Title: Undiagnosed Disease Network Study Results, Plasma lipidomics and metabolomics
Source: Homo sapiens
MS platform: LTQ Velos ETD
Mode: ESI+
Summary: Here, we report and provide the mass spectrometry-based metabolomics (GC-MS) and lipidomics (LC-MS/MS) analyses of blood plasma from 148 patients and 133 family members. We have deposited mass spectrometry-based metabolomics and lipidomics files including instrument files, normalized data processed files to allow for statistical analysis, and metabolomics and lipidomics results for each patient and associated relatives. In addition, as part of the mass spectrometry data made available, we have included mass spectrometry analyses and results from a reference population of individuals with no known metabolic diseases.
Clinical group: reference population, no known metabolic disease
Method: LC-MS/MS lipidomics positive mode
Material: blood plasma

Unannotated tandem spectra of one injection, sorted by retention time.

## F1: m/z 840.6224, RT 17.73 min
# MZ | I(rel)
782.601 | 100
781.670 | 57
655.625 | 23
840.621 | 18
657.554 | 15
822.626 | 11
780.629 | 11
502.426 | 11
654.656 | 8
823.805 | 7

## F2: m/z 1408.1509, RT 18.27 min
# MZ | I(rel)
704.634 | 100
703.733 | 87
887.731 | 75
886.796 | 53
705.591 | 20
888.682 | 18
718.689 | 4
717.672 | 3
686.679 | 3
685.657 | 3

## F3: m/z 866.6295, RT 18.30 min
# MZ | I(rel)
808.706 | 100
807.766 | 18
828.557 | 12
848.745 | 11
806.778 | 3
829.516 | 3
725.687 | 2
521.466 | 2
834.869 | 2
831.346 | 2

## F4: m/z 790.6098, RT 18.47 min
# MZ | I(rel)
732.628 | 100
184.071 | 19
610.625 | 17
649.568 | 6
262.270 | 6
628.657 | 5
731.672 | 4
730.568 | 3
773.675 | 3
790.615 | 3

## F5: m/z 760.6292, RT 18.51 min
# MZ | I(rel)
577.565 | 100
701.559 | 48
578.568 | 12
146.982 | 11
184.074 | 9
702.563 | 6
760.633 | 4
537.572 | 3
555.584 | 2
185.078 | 2

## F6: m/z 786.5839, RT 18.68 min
# MZ | I(rel)
184.074 | 100
185.077 | 39
186.078 | 36
187.082 | 8
125.000 | 5
645.487 | 2
127.004 | 2

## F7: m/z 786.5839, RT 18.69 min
# MZ | I(rel)
184.070 | 100
185.039 | 41
186.044 | 34
743.521 | 9
645.553 | 8
187.059 | 8

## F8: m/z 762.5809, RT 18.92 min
# MZ | I(rel)
184.074 | 100
185.077 | 47
186.078 | 44
187.082 | 10
125.000 | 4
188.083 | 2
127.004 | 1

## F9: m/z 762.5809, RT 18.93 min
# MZ | I(rel)
184.019 | 100
186.066 | 47
185.045 | 44
187.048 | 10
498.374 | 1
188.054 | 1
499.476 | 1

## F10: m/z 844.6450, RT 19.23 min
# MZ | I(rel)
184.074 | 100
661.511 | 32
146.982 | 16
785.503 | 13
623.504 | 8
660.507 | 7
504.345 | 5
502.331 | 5
601.525 | 5
185.078 | 4

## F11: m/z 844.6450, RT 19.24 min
# MZ | I(rel)
785.601 | 100
806.653 | 46
786.678 | 34
784.596 | 14
661.618 | 14
807.747 | 12
184.119 | 10
660.687 | 3
826.699 | 2
780.615 | 2

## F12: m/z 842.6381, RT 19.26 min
# MZ | I(rel)
659.502 | 100
184.074 | 50
146.982 | 35
637.519 | 17
783.496 | 14
513.240 | 4
656.036 | 3
675.973 | 3
128.028 | 2
456.697 | 2

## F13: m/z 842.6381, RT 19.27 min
# MZ | I(rel)
783.519 | 100
784.625 | 35
659.541 | 12
184.104 | 1
502.541 | 1

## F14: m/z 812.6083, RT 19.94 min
# MZ | I(rel)
184.045 | 100
185.034 | 17
752.517 | 17
753.510 | 9
769.477 | 3
186.022 | 2
751.516 | 2
522.465 | 1
367.225 | 1

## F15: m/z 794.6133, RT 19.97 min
# MZ | I(rel)
735.530 | 100
184.045 | 62
611.516 | 19
734.867 | 9
736.444 | 2
733.699 | 1
185.033 | 1

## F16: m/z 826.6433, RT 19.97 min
# MZ | I(rel)
767.632 | 100
768.673 | 73
462.407 | 23
464.474 | 20
809.713 | 17
643.474 | 16
790.752 | 16
766.794 | 15
517.406 | 15
794.739 | 15

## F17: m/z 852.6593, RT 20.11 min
# MZ | I(rel)
793.572 | 100
735.579 | 87
794.608 | 64
792.630 | 28
834.170 | 24
669.551 | 20
835.225 | 20
734.558 | 16
767.602 | 16
816.640 | 16

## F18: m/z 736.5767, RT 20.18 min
# MZ | I(rel)
184.074 | 100
185.077 | 25
186.078 | 10
125.000 | 4

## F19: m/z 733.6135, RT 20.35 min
# MZ | I(rel)
184.048 | 100
185.089 | 31
715.703 | 15
186.085 | 12
714.716 | 2
609.657 | 1

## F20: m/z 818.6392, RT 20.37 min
# MZ | I(rel)
760.618 | 100
759.526 | 22
184.156 | 16
677.246 | 4
478.473 | 3
690.843 | 2
689.812 | 2
504.501 | 2
761.422 | 1
675.527 | 1

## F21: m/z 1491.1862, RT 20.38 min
# MZ | I(rel)
943.718 | 100
760.654 | 76
731.673 | 53
774.704 | 9
745.709 | 3
863.776 | 2
713.696 | 1
944.385 | 1
914.792 | 1
884.695 | 1

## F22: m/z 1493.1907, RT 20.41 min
# MZ | I(rel)
944.798 | 100
761.680 | 67
945.770 | 56
732.713 | 54
943.770 | 53
760.638 | 40
731.684 | 36
762.672 | 29
733.647 | 23
775.689 | 8

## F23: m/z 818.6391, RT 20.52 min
# MZ | I(rel)
760.673 | 100
184.069 | 37
759.543 | 21
677.459 | 4
552.414 | 4
504.552 | 2
801.872 | 2
800.976 | 2
782.736 | 1
478.559 | 1

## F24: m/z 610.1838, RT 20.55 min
# MZ | I(rel)
355.071 | 100
221.085 | 29
285.010 | 23
281.052 | 18
299.063 | 15
400.986 | 15
149.045 | 15
415.038 | 10
239.096 | 10
267.000 | 9

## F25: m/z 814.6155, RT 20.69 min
# MZ | I(rel)
184.074 | 100
185.077 | 35
186.078 | 31
187.082 | 6
125.000 | 4
673.517 | 3

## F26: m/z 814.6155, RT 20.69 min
# MZ | I(rel)
184.062 | 100
185.092 | 48
186.081 | 42
771.696 | 22
673.586 | 17
187.076 | 9
527.483 | 3
528.410 | 2
529.369 | 2
188.049 | 2

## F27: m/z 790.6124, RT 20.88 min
# MZ | I(rel)
184.074 | 100
186.078 | 41
185.077 | 41
187.082 | 9
125.000 | 4
127.004 | 1
104.107 | 1

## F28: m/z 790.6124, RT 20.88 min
# MZ | I(rel)
184.081 | 100
185.071 | 43
186.069 | 40
187.080 | 9
527.609 | 1
525.466 | 1
528.476 | 1

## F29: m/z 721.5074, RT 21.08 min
# MZ | I(rel)
184.074 | 100
185.077 | 16
280.300 | 12
469.907 | 3
260.758 | 3
672.658 | 3
411.422 | 3
387.248 | 3
220.912 | 3
464.431 | 3

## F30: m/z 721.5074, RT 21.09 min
# MZ | I(rel)
184.123 | 100
280.280 | 23
703.673 | 21
663.647 | 18
185.107 | 17
597.639 | 14
596.627 | 12
661.504 | 9
281.221 | 8
415.343 | 8

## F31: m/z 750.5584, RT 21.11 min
# MZ | I(rel)
184.074 | 100
185.078 | 22
387.290 | 17
146.982 | 12
186.078 | 8
626.522 | 6
364.263 | 4
604.540 | 3
125.000 | 3
625.519 | 2

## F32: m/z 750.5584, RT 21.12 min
# MZ | I(rel)
184.069 | 100
625.622 | 98
364.291 | 69
626.605 | 66
387.323 | 28
732.710 | 19
185.066 | 19
390.358 | 16
663.469 | 16
706.667 | 9

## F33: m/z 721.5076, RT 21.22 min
# MZ | I(rel)
184.074 | 100
185.077 | 27
186.078 | 15
125.000 | 3
656.001 | 1
337.674 | 1
283.259 | 1
303.955 | 1
489.897 | 1
712.783 | 1

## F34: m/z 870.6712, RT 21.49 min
# MZ | I(rel)
812.688 | 100
811.679 | 45
490.399 | 10
810.793 | 7
852.915 | 6
563.758 | 4
687.654 | 3
464.401 | 3
309.715 | 3
853.806 | 3

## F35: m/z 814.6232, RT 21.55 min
# MZ | I(rel)
184.065 | 100
185.062 | 18
771.526 | 13
814.620 | 11
367.195 | 3
186.065 | 2
525.498 | 2
546.314 | 1
529.395 | 1
524.428 | 1

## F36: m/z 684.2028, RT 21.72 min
# MZ | I(rel)
341.019 | 100
359.029 | 89
355.071 | 71
221.085 | 47
429.090 | 40
149.045 | 32
225.044 | 30
285.010 | 21
281.052 | 17
239.096 | 16

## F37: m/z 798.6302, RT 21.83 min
# MZ | I(rel)
184.076 | 100
185.061 | 13
186.066 | 2
738.611 | 2
511.476 | 1

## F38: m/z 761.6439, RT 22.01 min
# MZ | I(rel)
184.041 | 100
185.086 | 29
743.694 | 14
186.088 | 11
742.675 | 4

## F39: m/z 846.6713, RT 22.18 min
# MZ | I(rel)
184.074 | 100
787.563 | 29
146.982 | 22
641.586 | 15
663.569 | 14
530.355 | 5
690.114 | 4
564.803 | 3
839.842 | 3
470.785 | 3

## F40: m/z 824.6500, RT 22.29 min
# MZ | I(rel)
765.625 | 100
184.059 | 95
764.646 | 50
794.505 | 10
185.045 | 8
641.590 | 6
795.177 | 4
640.584 | 3
186.057 | 2
311.374 | 2

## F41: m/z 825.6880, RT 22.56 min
# MZ | I(rel)
184.045 | 100
807.706 | 17
766.599 | 15
765.644 | 9
185.003 | 5
796.343 | 3
795.407 | 2
642.599 | 2
764.529 | 1
641.594 | 1

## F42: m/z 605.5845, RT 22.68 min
# MZ | I(rel)
588.575 | 100
570.605 | 74
299.276 | 66
346.372 | 57
569.717 | 4
300.272 | 4
586.694 | 3
571.277 | 1

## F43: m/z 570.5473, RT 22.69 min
# MZ | I(rel)
570.551 | 100
272.286 | 41
225.172 | 21
299.262 | 19
254.282 | 11
328.314 | 7
135.078 | 4
496.549 | 4
553.448 | 3
149.101 | 3

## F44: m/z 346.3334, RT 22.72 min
# MZ | I(rel)
272.293 | 100
254.294 | 56
135.082 | 26
121.092 | 17
271.297 | 14
149.184 | 11
81.112 | 10
163.154 | 6
109.139 | 5
107.148 | 5

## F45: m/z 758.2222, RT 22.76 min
# MZ | I(rel)
281.052 | 100
184.074 | 92
299.063 | 88
341.019 | 69
149.045 | 65
359.030 | 65
415.038 | 62
355.071 | 51
221.085 | 51
225.044 | 33

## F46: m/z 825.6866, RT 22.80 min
# MZ | I(rel)
184.000 | 100
765.651 | 29
766.611 | 26
807.682 | 23
764.664 | 4
796.042 | 3
198.048 | 3
185.067 | 2
796.790 | 2
642.598 | 1

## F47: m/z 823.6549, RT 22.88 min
# MZ | I(rel)
764.584 | 100
640.593 | 80
184.074 | 62
639.590 | 39
763.583 | 33
823.656 | 29
146.982 | 10
638.586 | 10
185.078 | 6
618.601 | 3

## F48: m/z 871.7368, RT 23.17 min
# MZ | I(rel)
688.478 | 100
812.635 | 54
813.666 | 34
853.447 | 20
633.380 | 12
689.428 | 12
854.892 | 11
686.642 | 7
835.803 | 7
852.680 | 5

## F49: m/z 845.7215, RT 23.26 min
# MZ | I(rel)
184.074 | 100
612.609 | 12
521.832 | 12
185.078 | 8
521.333 | 8
264.269 | 7
104.107 | 7
613.610 | 6
390.374 | 3
520.825 | 3

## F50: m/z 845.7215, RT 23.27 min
# MZ | I(rel)
836.424 | 100
816.045 | 49
837.233 | 49
630.701 | 41
827.664 | 32
845.725 | 29
530.983 | 21
530.151 | 20
816.723 | 19
184.095 | 19

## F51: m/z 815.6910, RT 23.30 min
# MZ | I(rel)
184.034 | 100
797.723 | 30
185.043 | 26
186.035 | 10
806.765 | 3
604.705 | 3
796.732 | 3
691.669 | 2
786.358 | 2
669.792 | 1

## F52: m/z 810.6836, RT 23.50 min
# MZ | I(rel)
184.074 | 100
628.599 | 35
627.590 | 27
752.594 | 21
751.582 | 13
146.982 | 12
185.078 | 6
626.587 | 5
264.270 | 3
125.000 | 3

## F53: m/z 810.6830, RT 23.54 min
# MZ | I(rel)
184.074 | 100
627.590 | 49
626.585 | 38
751.583 | 16
146.982 | 14
750.580 | 13
264.269 | 11
125.000 | 3
283.263 | 3
185.078 | 2

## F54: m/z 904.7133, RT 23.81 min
# MZ | I(rel)
886.639 | 100
904.703 | 97
885.627 | 81
844.654 | 56
184.038 | 49
845.640 | 33
887.715 | 11
843.643 | 9
619.698 | 6
721.707 | 5

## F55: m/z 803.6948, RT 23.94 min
# MZ | I(rel)
184.065 | 100
803.690 | 26
185.037 | 12
785.739 | 10
784.747 | 10
186.108 | 2
673.387 | 1
743.516 | 1

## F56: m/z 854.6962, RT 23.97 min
# MZ | I(rel)
184.070 | 100
795.713 | 14
794.693 | 9
185.048 | 9
671.696 | 2
186.094 | 2
592.491 | 1
824.494 | 1

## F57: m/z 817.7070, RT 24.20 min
# MZ | I(rel)
184.058 | 100
185.076 | 26
799.813 | 25
186.088 | 10
799.142 | 5
740.769 | 1

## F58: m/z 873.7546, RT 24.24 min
# MZ | I(rel)
855.595 | 100
837.814 | 56
690.466 | 42
838.721 | 36
856.571 | 34
635.480 | 34
814.650 | 27
815.649 | 26
599.562 | 11
839.748 | 10

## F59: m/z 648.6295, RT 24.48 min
# MZ | I(rel)
630.705 | 100
631.551 | 3
280.328 | 2
612.695 | 2
613.634 | 1
410.407 | 1
368.429 | 1

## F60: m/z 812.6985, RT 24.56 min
# MZ | I(rel)
184.074 | 100
264.269 | 17
339.290 | 9
185.077 | 6
125.000 | 3
278.284 | 2
753.750 | 2
511.397 | 2
282.278 | 2
252.267 | 2
